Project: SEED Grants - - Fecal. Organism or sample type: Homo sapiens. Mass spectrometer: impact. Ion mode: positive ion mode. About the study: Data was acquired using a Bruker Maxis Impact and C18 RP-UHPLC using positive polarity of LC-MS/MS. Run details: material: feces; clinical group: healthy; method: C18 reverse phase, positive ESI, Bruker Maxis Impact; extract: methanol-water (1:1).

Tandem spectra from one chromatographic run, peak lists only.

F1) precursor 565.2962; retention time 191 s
89.062 (0.022)
133.090 (0.039)
177.118 (0.018)
267.163 (0.045)
291.128 (0.017)
323.154 (0.117)
324.158 (0.018)
337.114 (0.070)
563.187 (0.042)
565.297 (1.000)

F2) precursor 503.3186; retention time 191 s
87.046 (0.087)
89.062 (0.955)
133.089 (1.000)
134.093 (0.080)
177.118 (0.251)
236.134 (0.103)
265.114 (0.057)
267.164 (0.058)
291.125 (0.060)
503.312 (0.063)

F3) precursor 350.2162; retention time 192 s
123.047 (0.293)
123.119 (0.188)
145.054 (0.406)
149.064 (0.473)
151.043 (0.376)
151.078 (0.237)
159.070 (0.152)
202.112 (1.000)
203.117 (0.150)
216.128 (0.270)

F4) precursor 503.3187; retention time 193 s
89.062 (0.697)
133.089 (0.826)
137.064 (0.236)
177.119 (0.236)
236.135 (1.000)
237.137 (0.125)
250.152 (0.102)
265.148 (0.103)
275.093 (0.094)
500.212 (0.133)

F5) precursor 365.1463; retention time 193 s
167.075 (0.431)
215.031 (0.147)
247.089 (0.134)
301.112 (0.130)
349.173 (0.252)
349.208 (0.138)
351.226 (0.187)
363.154 (0.199)
363.196 (0.184)
365.146 (1.000)

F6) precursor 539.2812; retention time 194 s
181.055 (0.035)
279.153 (0.014)
281.145 (0.017)
283.159 (0.031)
295.159 (0.013)
337.115 (0.020)
481.274 (0.105)
482.278 (0.026)
537.300 (0.018)
539.281 (1.000)

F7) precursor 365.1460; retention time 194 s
167.074 (0.862)
181.054 (1.000)
218.135 (0.305)
225.079 (0.330)
236.147 (0.426)
247.092 (0.396)
275.090 (0.310)
349.208 (0.685)
363.158 (0.458)
363.199 (0.756)

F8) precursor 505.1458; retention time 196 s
162.033 (0.059)
181.055 (0.299)
182.057 (0.042)
249.118 (0.036)
265.149 (0.071)
267.163 (0.042)
291.048 (0.057)
307.162 (0.032)
365.095 (0.037)
505.145 (1.000)

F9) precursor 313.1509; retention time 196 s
105.036 (0.329)
149.064 (1.000)
151.044 (0.217)
161.070 (0.078)
181.055 (0.267)
207.060 (0.084)
251.088 (0.085)
293.194 (0.199)
311.204 (0.249)
313.153 (0.139)

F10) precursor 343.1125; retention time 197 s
105.036 (0.091)
140.051 (0.100)
153.059 (0.071)
155.076 (0.049)
163.080 (0.075)
171.069 (0.032)
181.055 (1.000)
182.058 (0.092)
225.118 (0.041)
341.203 (0.120)

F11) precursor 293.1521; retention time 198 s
161.070 (0.446)
163.033 (0.479)
183.084 (0.323)
189.049 (0.302)
207.061 (0.879)
233.077 (0.465)
251.088 (0.866)
271.139 (0.523)
277.104 (0.527)
293.151 (1.000)

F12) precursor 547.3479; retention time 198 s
89.062 (0.835)
133.090 (1.000)
177.118 (0.350)
263.088 (0.220)
267.165 (0.716)
285.138 (0.249)
301.105 (0.315)
307.160 (0.438)
319.116 (0.725)
545.279 (0.227)
